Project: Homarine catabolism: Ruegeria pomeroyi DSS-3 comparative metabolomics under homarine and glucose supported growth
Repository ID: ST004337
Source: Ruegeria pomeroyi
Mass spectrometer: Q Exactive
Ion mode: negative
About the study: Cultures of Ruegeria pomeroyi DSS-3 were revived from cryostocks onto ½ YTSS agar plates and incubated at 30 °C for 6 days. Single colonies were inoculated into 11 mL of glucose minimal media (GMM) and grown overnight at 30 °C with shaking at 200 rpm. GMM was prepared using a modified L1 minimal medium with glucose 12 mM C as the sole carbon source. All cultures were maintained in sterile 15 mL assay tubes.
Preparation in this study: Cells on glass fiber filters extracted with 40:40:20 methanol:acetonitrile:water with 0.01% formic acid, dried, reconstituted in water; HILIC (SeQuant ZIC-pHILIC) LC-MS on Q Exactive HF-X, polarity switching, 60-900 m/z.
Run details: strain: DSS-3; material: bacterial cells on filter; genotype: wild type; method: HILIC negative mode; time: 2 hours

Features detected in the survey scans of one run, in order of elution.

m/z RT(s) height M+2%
89.9685 571 9.2e4 -
125.9453 571 6.0e4 -
146.8659 571 5.8e4 -
84.9895 571 4.9e4 -
123.9482 571 4.9e4 -
366.8862 571 3.9e4 -
108.9186 571 3.6e4 -
131.0354 572 2.3e5 -
119.0240 572 5.1e4 -
89.0133 572 4.3e4 -
210.0781 572 4.2e4 -
228.0887 572 4.0e4 -
259.9209 573 5.4e4 -
142.9720 574 1.8e5 -
140.9749 574 1.7e5 -
88.0028 575 3.4e5 -
292.1153 579 9.6e4 -
257.9248 579 6.8e4 -
168.0236 579 4.0e4 -
276.9318 580 8.3e4 -
150.0480 580 6.2e4 -
144.8688 580 5.1e4 -
406.9024 580 4.5e4 -
134.0714 580 3.5e4 -
333.9157 581 5.7e4 -
195.0437 582 5.5e4 -
112.9845 583 3.4e5 -
184.0068 583 1.4e5 -
185.0216 583 8.5e4 -
97.9719 583 7.3e4 -
68.9945 583 6.6e4 -
98.9728 583 5.6e4 -
135.8938 583 4.6e4 -
128.0343 584 2.3e5 -
96.9210 584 1.5e5 -
336.8987 584 1.3e5 -
267.0965 584 8.9e4 -
253.0193 584 6.5e4 -
390.8863 584 6.0e4 -
116.0706 584 5.8e4 -
